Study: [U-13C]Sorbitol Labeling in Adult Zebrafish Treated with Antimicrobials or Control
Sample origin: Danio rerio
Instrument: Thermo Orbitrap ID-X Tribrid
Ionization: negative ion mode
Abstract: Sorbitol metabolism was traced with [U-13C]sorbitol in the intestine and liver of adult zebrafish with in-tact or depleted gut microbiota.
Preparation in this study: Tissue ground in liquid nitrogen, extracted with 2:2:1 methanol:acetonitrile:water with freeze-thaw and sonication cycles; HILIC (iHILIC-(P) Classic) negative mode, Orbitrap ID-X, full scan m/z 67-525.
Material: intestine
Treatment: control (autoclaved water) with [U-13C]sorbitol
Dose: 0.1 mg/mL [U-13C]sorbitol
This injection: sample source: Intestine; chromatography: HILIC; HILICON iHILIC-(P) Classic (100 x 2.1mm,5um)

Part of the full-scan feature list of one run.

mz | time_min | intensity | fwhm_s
155.002 | 2.89 | 2.4e5 | 3
112.986 | 2.95 | 2.8e5 | 4
119.035 | 2.96 | 7.7e5 | 6
141.017 | 2.96 | 5.8e5 | 37
112.986 | 2.99 | 2.8e5 | 5
155.002 | 3.01 | 2.4e5 | 30
119.035 | 3.04 | 7.6e5 | 8
112.986 | 3.05 | 2.7e5 | 3
281.060 | 3.06 | 2.1e5 | 7
119.035 | 3.12 | 7.3e5 | 2
234.081 | 3.12 | 4.7e5 | 11
112.986 | 3.18 | 2.7e5 | 2
145.014 | 3.22 | 6.1e5 | 4
141.017 | 3.22 | 5.1e5 | 5
145.014 | 3.26 | 8.1e5 | 4
145.015 | 3.29 | 6.9e5 | 2
103.040 | 3.30 | 2.6e5 | 2
326.111 | 3.32 | 1.9e5 | 10
134.047 | 3.33 | 3.0e5 | 10
119.035 | 3.36 | 6.8e5 | 10
155.002 | 3.36 | 2.3e5 | 2
155.002 | 3.41 | 2.1e5 | 2
112.986 | 3.42 | 2.8e5 | 7
115.040 | 3.43 | 2.7e5 | 2
119.035 | 3.45 | 6.8e5 | 4
115.040 | 3.45 | 2.9e5 | 4
141.017 | 3.46 | 4.7e5 | 4
112.986 | 3.50 | 2.7e5 | 5
155.002 | 3.51 | 2.2e5 | 2
103.040 | 3.52 | 1.1e6 | 8
115.040 | 3.54 | 2.3e5 | 6
103.040 | 3.55 | 1.1e6 | 2
103.040 | 3.57 | 1.0e6 | 7
112.986 | 3.59 | 2.7e5 | 4
112.986 | 3.63 | 2.7e5 | 7
243.063 | 3.69 | 8.9e5 | 11
303.084 | 3.69 | 3.0e5 | 10
279.039 | 3.69 | 1.6e5 | 8
306.058 | 3.70 | 4.6e5 | 12
87.009 | 3.70 | 2.8e5 | 5
112.986 | 3.71 | 2.7e5 | 2
155.002 | 3.73 | 2.1e5 | 2
87.009 | 3.76 | 3.4e5 | 5
112.986 | 3.76 | 2.8e5 | 4
119.035 | 3.77 | 6.9e5 | 4
119.035 | 3.79 | 6.9e5 | 2
87.009 | 3.81 | 2.7e5 | 2
119.035 | 3.82 | 6.9e5 | 6
87.009 | 3.83 | 2.5e5 | 4
135.031 | 3.86 | 9.8e5 | 7
112.986 | 3.89 | 2.6e5 | 3
135.031 | 3.90 | 8.1e5 | 4
119.035 | 3.90 | 6.7e5 | 4
112.986 | 3.94 | 2.8e5 | 8
253.093 | 3.96 | 5.0e5 | 11
135.031 | 3.97 | 5.0e5 | 5
101.025 | 4.00 | 3.8e5 | 2
112.986 | 4.02 | 2.5e5 | 2
226.997 | 4.04 | 1.8e5 | 30
101.025 | 4.06 | 7.0e5 | 7
119.035 | 4.06 | 6.5e5 | 2
101.025 | 4.11 | 6.3e5 | 2
101.024 | 4.13 | 6.0e5 | 4
112.986 | 4.13 | 2.7e5 | 6
141.017 | 4.16 | 5.4e5 | 30
101.025 | 4.17 | 3.7e5 | 2
119.035 | 4.19 | 7.3e5 | 8
112.986 | 4.19 | 2.7e5 | 14
119.035 | 4.23 | 7.4e5 | 7
258.044 | 4.26 | 3.2e5 | 9
236.005 | 4.31 | 2.0e5 | 20
254.016 | 4.32 | 8.3e5 | 22
119.035 | 4.32 | 7.0e5 | 2
146.966 | 4.33 | 3.1e5 | 13
155.002 | 4.38 | 1.8e5 | 3
119.035 | 4.39 | 7.1e5 | 2
103.040 | 4.41 | 7.8e5 | 4
112.986 | 4.42 | 2.4e5 | 5
119.035 | 4.46 | 6.7e5 | 4
141.017 | 4.46 | 4.9e5 | 4
103.040 | 4.48 | 1.1e6 | 3
112.986 | 4.48 | 2.4e5 | 2
103.040 | 4.50 | 1.1e6 | 5
119.035 | 4.54 | 6.6e5 | 7
166.018 | 4.54 | 2.0e5 | 7
112.986 | 4.55 | 2.6e5 | 7
103.040 | 4.57 | 8.2e5 | 2
151.026 | 4.57 | 1.6e5 | 4
166.018 | 4.57 | 1.6e5 | 4
103.040 | 4.59 | 7.7e5 | 5
119.035 | 4.59 | 6.6e5 | 11
155.002 | 4.60 | 2.0e5 | 12
112.986 | 4.61 | 2.7e5 | 8
151.026 | 4.64 | 4.8e5 | 7
89.025 | 4.64 | 2.2e5 | 2
218.104 | 4.64 | 1.8e5 | 10
89.025 | 4.66 | 7.1e5 | 2
89.025 | 4.68 | 1.0e6 | 2
103.040 | 4.69 | 1.9e5 | 4
176.093 | 4.70 | 1.6e6 | 11
89.025 | 4.74 | 4.6e6 | 2
89.025 | 4.83 | 7.7e6 | 3
267.074 | 4.85 | 3.4e6 | 10
89.025 | 4.85 | 7.8e6 | 3
90.028 | 4.85 | 3.0e5 | 9
89.025 | 4.88 | 7.5e6 | 5
130.088 | 4.93 | 7.4e5 | 5
89.025 | 4.94 | 4.9e6 | 2
89.025 | 4.96 | 4.6e6 | 3
89.025 | 4.99 | 3.1e6 | 2
130.088 | 4.99 | 2.7e6 | 3
89.025 | 5.01 | 2.5e6 | 5
145.015 | 5.03 | 2.7e5 | 11
177.041 | 5.03 | 1.9e5 | 9
119.035 | 5.06 | 3.0e5 | 8
164.072 | 5.07 | 2.9e6 | 12
165.076 | 5.07 | 2.8e5 | 11
130.088 | 5.08 | 5.9e6 | 6
131.091 | 5.08 | 4.0e5 | 3
89.025 | 5.09 | 1.0e6 | 6
131.091 | 5.10 | 3.8e5 | 7
119.035 | 5.12 | 3.6e5 | 4
112.986 | 5.12 | 1.6e5 | 9
130.088 | 5.15 | 4.4e6 | 4
112.986 | 5.15 | 1.8e5 | 4
283.079 | 5.16 | 2.8e5 | 13
119.035 | 5.17 | 6.3e5 | 3
130.088 | 5.21 | 2.1e6 | 2
112.986 | 5.23 | 2.5e5 | 6
130.088 | 5.25 | 1.5e6 | 2
199.038 | 5.25 | 1.0e6 | 8
89.025 | 5.25 | 3.4e5 | 5
149.046 | 5.25 | 2.0e5 | 2
141.017 | 5.26 | 5.3e5 | 3
112.986 | 5.26 | 2.7e5 | 2
112.986 | 5.28 | 2.6e5 | 2
119.035 | 5.29 | 7.5e5 | 27
141.017 | 5.29 | 5.5e5 | 3
149.046 | 5.29 | 3.1e5 | 4
141.017 | 5.31 | 5.4e5 | 3
149.046 | 5.31 | 3.0e5 | 3
112.986 | 5.31 | 2.6e5 | 5
130.088 | 5.37 | 3.0e6 | 7
112.986 | 5.38 | 2.2e5 | 2
171.067 | 5.39 | 1.2e6 | 5
130.088 | 5.42 | 3.0e6 | 7
124.992 | 5.46 | 1.0e6 | 5
89.025 | 5.47 | 2.0e5 | 3
242.079 | 5.47 | 1.6e5 | 8
254.982 | 5.48 | 4.2e5 | 5
128.036 | 5.50 | 3.7e5 | 10
124.992 | 5.52 | 1.0e6 | 7
130.088 | 5.53 | 1.2e6 | 4
112.986 | 5.53 | 2.9e5 | 5
89.025 | 5.57 | 2.3e5 | 7
155.002 | 5.58 | 2.3e5 | 2
130.088 | 5.59 | 4.8e5 | 2
150.042 | 5.59 | 3.7e5 | 9
112.986 | 5.62 | 2.9e5 | 2
130.087 | 5.64 | 3.2e5 | 4
89.025 | 5.64 | 2.4e5 | 7
119.035 | 5.69 | 7.5e5 | 10
179.056 | 5.69 | 1.9e5 | 10
89.025 | 5.70 | 2.2e5 | 8
112.986 | 5.73 | 3.1e5 | 4
155.002 | 5.75 | 2.6e5 | 19
112.986 | 5.76 | 3.1e5 | 4
119.035 | 5.79 | 7.4e5 | 3
155.002 | 5.79 | 2.5e5 | 4
196.073 | 5.80 | 4.9e5 | 7
112.986 | 5.81 | 3.2e5 | 6
89.025 | 5.82 | 2.0e5 | 8
119.035 | 5.86 | 7.0e5 | 2
148.044 | 5.88 | 1.0e6 | 2
112.986 | 5.88 | 3.1e5 | 2
155.002 | 5.90 | 2.4e5 | 2
148.044 | 5.91 | 1.3e6 | 8
148.044 | 5.93 | 1.4e6 | 2
203.083 | 5.95 | 7.7e5 | 11
119.035 | 5.98 | 6.8e5 | 2
89.025 | 6.00 | 1.8e5 | 5
112.986 | 6.02 | 3.1e5 | 3
253.093 | 6.03 | 1.6e5 | 8
89.025 | 6.04 | 1.8e5 | 17
112.986 | 6.06 | 3.2e5 | 11
196.073 | 6.08 | 2.0e5 | 14
114.056 | 6.09 | 7.1e5 | 2
114.056 | 6.12 | 1.2e6 | 3
116.072 | 6.13 | 4.2e5 | 2
119.035 | 6.15 | 6.6e5 | 5
114.056 | 6.16 | 1.3e6 | 4
116.072 | 6.20 | 2.0e6 | 4
114.056 | 6.20 | 1.1e6 | 5
141.017 | 6.20 | 5.1e5 | 3
117.075 | 6.26 | 1.6e5 | 10
116.072 | 6.27 | 2.9e6 | 5
119.035 | 6.30 | 6.0e5 | 7
116.072 | 6.31 | 2.7e6 | 2
282.085 | 6.31 | 3.8e5 | 10
116.072 | 6.33 | 2.0e6 | 2
112.986 | 6.34 | 3.1e5 | 11
119.035 | 6.39 | 7.4e5 | 2
119.035 | 6.43 | 7.6e5 | 3
112.986 | 6.45 | 3.3e5 | 10
196.073 | 6.46 | 3.1e5 | 11
89.025 | 6.46 | 1.7e5 | 2
119.035 | 6.48 | 7.4e5 | 2
116.072 | 6.48 | 2.3e5 | 2
119.035 | 6.54 | 8.0e5 | 9
112.986 | 6.56 | 3.3e5 | 3
141.017 | 6.59 | 7.0e5 | 68
119.035 | 6.60 | 8.0e5 | 4
89.024 | 6.60 | 1.7e5 | 17
119.035 | 6.65 | 7.9e5 | 2
112.986 | 6.65 | 3.4e5 | 13
165.034 | 6.73 | 7.6e5 | 7
112.986 | 6.73 | 3.0e5 | 2
119.035 | 6.75 | 6.9e5 | 16
112.986 | 6.75 | 3.0e5 | 6
165.034 | 6.77 | 6.6e5 | 3
222.135 | 6.77 | 3.4e5 | 10
138.023 | 6.77 | 1.7e5 | 5
165.034 | 6.82 | 3.3e5 | 3
221.067 | 6.83 | 3.7e5 | 13
155.002 | 6.86 | 1.8e5 | 2
112.986 | 6.88 | 3.0e5 | 5
87.045 | 6.90 | 1.6e5 | 4
112.986 | 6.92 | 2.9e5 | 6
131.035 | 6.94 | 2.2e6 | 3
87.045 | 6.97 | 1.9e5 | 13
131.035 | 6.98 | 2.4e6 | 8
112.986 | 7.00 | 2.8e5 | 2
112.986 | 7.02 | 2.5e5 | 2
119.035 | 7.03 | 5.8e5 | 4
89.025 | 7.06 | 1.9e5 | 8
119.035 | 7.07 | 5.0e5 | 2
101.025 | 7.08 | 1.8e5 | 5
131.035 | 7.09 | 2.4e6 | 11
242.053 | 7.13 | 1.9e5 | 19
180.067 | 7.14 | 1.2e6 | 10
112.986 | 7.14 | 1.7e5 | 5
87.045 | 7.14 | 1.6e5 | 7
161.046 | 7.15 | 2.2e5 | 13
113.025 | 7.15 | 2.0e5 | 3
143.035 | 7.16 | 2.2e5 | 8
101.025 | 7.17 | 2.3e5 | 13
113.025 | 7.17 | 2.0e5 | 3
89.025 | 7.18 | 3.0e5 | 3
113.025 | 7.20 | 1.8e5 | 4
89.025 | 7.21 | 2.7e5 | 4
131.035 | 7.24 | 1.7e6 | 5
89.025 | 7.25 | 2.5e5 | 8
112.986 | 7.28 | 2.5e5 | 2
112.986 | 7.32 | 2.6e5 | 4
131.035 | 7.34 | 1.0e6 | 6
119.035 | 7.36 | 5.6e5 | 5
89.025 | 7.36 | 2.2e5 | 7
112.986 | 7.38 | 2.6e5 | 7
119.035 | 7.40 | 5.4e5 | 4
112.986 | 7.45 | 2.1e5 | 3
134.895 | 7.45 | 1.6e5 | 32
173.010 | 7.46 | 4.1e5 | 8
112.986 | 7.52 | 2.3e5 | 7
89.025 | 7.59 | 2.5e5 | 11
89.025 | 7.62 | 2.9e5 | 3
119.035 | 7.63 | 5.1e5 | 3
113.025 | 7.63 | 1.6e5 | 3
215.033 | 7.64 | 4.2e6 | 22
89.025 | 7.64 | 3.1e5 | 13
179.057 | 7.65 | 1.4e6 | 13
119.035 | 7.65 | 6.5e5 | 11
239.078 | 7.65 | 3.8e5 | 12
161.046 | 7.65 | 2.2e5 | 11
101.025 | 7.65 | 2.1e5 | 2
113.025 | 7.66 | 1.7e5 | 4
143.035 | 7.67 | 1.9e5 | 8
101.025 | 7.68 | 2.1e5 | 7
112.986 | 7.71 | 2.2e5 | 6
119.035 | 7.80 | 6.9e5 | 10
112.986 | 7.82 | 3.0e5 | 2
155.002 | 7.82 | 1.7e5 | 3
141.017 | 7.83 | 6.1e5 | 12
88.041 | 7.84 | 1.0e6 | 2
130.062 | 7.84 | 6.8e5 | 2
112.986 | 7.84 | 3.1e5 | 10
155.002 | 7.84 | 1.7e5 | 7
119.035 | 7.87 | 5.8e5 | 5
141.017 | 7.88 | 5.0e5 | 3
88.041 | 7.91 | 3.7e6 | 4
112.986 | 7.92 | 2.2e5 | 4
88.041 | 7.95 | 4.1e6 | 5
130.063 | 7.95 | 2.9e6 | 10
135.030 | 7.95 | 2.4e5 | 3
135.030 | 7.99 | 4.2e5 | 4
88.041 | 8.00 | 3.8e6 | 2
88.041 | 8.02 | 3.6e6 | 3
112.986 | 8.04 | 2.8e5 | 2
88.041 | 8.05 | 2.9e6 | 2
135.030 | 8.11 | 9.7e5 | 11
119.035 | 8.11 | 4.7e5 | 3
118.051 | 8.12 | 1.2e6 | 4
88.041 | 8.13 | 1.3e6 | 4
316.118 | 8.14 | 7.3e5 | 9
141.017 | 8.14 | 5.1e5 | 4
118.051 | 8.16 | 1.7e6 | 5
119.035 | 8.17 | 5.2e5 | 5
88.041 | 8.18 | 4.6e5 | 2
118.051 | 8.21 | 1.7e6 | 5
141.017 | 8.21 | 5.7e5 | 2
112.986 | 8.25 | 3.3e5 | 4
118.051 | 8.26 | 6.8e5 | 2
119.035 | 8.26 | 6.1e5 | 10
203.056 | 8.28 | 1.6e6 | 10
167.021 | 8.28 | 5.3e5 | 7
112.986 | 8.31 | 3.3e5 | 7
118.051 | 8.31 | 3.2e5 | 3
124.008 | 8.32 | 3.6e6 | 2
79.958 | 8.36 | 2.8e5 | 3
79.958 | 8.39 | 3.3e5 | 3
124.008 | 8.43 | 2.0e7 | 4
249.023 | 8.45 | 3.0e6 | 8
251.019 | 8.45 | 2.1e5 | 7
124.008 | 8.45 | 2.1e7 | 4
79.958 | 8.45 | 6.3e5 | 5
79.958 | 8.49 | 6.2e5 | 5
124.008 | 8.50 | 1.8e7 | 5
125.011 | 8.54 | 2.5e5 | 7
79.958 | 8.57 | 2.9e5 | 4
112.986 | 8.57 | 2.2e5 | 3
112.986 | 8.59 | 2.9e5 | 4
124.008 | 8.64 | 5.0e6 | 5
126.003 | 8.64 | 2.4e5 | 4
119.035 | 8.65 | 5.1e5 | 5
112.986 | 8.69 | 3.4e5 | 5
119.035 | 8.72 | 6.6e5 | 8
145.062 | 8.72 | 4.3e5 | 2
112.986 | 8.72 | 3.5e5 | 6
141.017 | 8.73 | 6.4e5 | 3
195.051 | 8.73 | 2.3e5 | 10
154.063 | 8.74 | 2.3e5 | 37
124.008 | 8.80 | 7.7e5 | 5
131.035 | 8.82 | 4.3e5 | 2
145.062 | 8.83 | 3.6e6 | 9
127.052 | 8.83 | 1.9e5 | 2
146.065 | 8.84 | 2.1e5 | 9
74.025 | 8.84 | 1.9e5 | 4
127.052 | 8.86 | 1.8e5 | 7
74.025 | 8.87 | 2.2e5 | 3
131.035 | 8.88 | 7.3e5 | 8
401.131 | 8.88 | 1.9e5 | 13
239.116 | 8.89 | 2.5e5 | 9
119.035 | 8.93 | 6.9e5 | 10
308.099 | 8.93 | 1.7e5 | 8
112.986 | 8.94 | 3.5e5 | 3
131.035 | 8.95 | 5.8e5 | 5
119.035 | 9.00 | 7.4e5 | 4
112.986 | 9.00 | 3.7e5 | 7
141.017 | 9.01 | 7.1e5 | 3
131.046 | 9.01 | 2.3e5 | 2
119.035 | 9.04 | 7.3e5 | 5
141.017 | 9.04 | 7.2e5 | 13
131.035 | 9.05 | 1.9e5 | 4
112.986 | 9.08 | 3.4e5 | 2
112.986 | 9.10 | 3.7e5 | 8
131.046 | 9.11 | 9.5e5 | 8
119.035 | 9.11 | 6.8e5 | 5
104.035 | 9.13 | 1.6e5 | 2
175.025 | 9.16 | 1.2e6 | 10
104.036 | 9.17 | 6.1e5 | 2
104.036 | 9.18 | 7.3e5 | 4
104.036 | 9.20 | 1.0e6 | 2
112.986 | 9.21 | 3.3e5 | 3
104.036 | 9.22 | 1.2e6 | 2
195.051 | 9.24 | 3.1e5 | 8
104.035 | 9.25 | 1.1e6 | 5
119.035 | 9.25 | 6.7e5 | 4
341.110 | 9.30 | 4.2e5 | 10
401.131 | 9.30 | 2.9e5 | 9
161.046 | 9.31 | 2.1e5 | 10
112.986 | 9.33 | 3.6e5 | 7
119.035 | 9.34 | 7.5e5 | 5
141.017 | 9.34 | 7.1e5 | 8
104.035 | 9.36 | 2.7e5 | 4
104.035 | 9.38 | 2.2e5 | 4
119.035 | 9.41 | 7.7e5 | 5
112.986 | 9.41 | 3.9e5 | 5
119.035 | 9.44 | 7.5e5 | 3
131.083 | 9.46 | 2.2e5 | 10
131.083 | 9.48 | 2.2e5 | 5
112.986 | 9.49 | 3.9e5 | 13
174.089 | 9.50 | 5.5e5 | 9
141.017 | 9.55 | 7.4e5 | 4
179.056 | 9.56 | 3.2e5 | 9
239.078 | 9.57 | 5.2e5 | 9
214.049 | 9.59 | 5.1e5 | 9
141.017 | 9.62 | 7.6e5 | 2
112.986 | 9.64 | 3.5e5 | 3
346.056 | 9.69 | 1.3e6 | 9
112.986 | 9.71 | 3.9e5 | 5
119.035 | 9.74 | 7.6e5 | 2
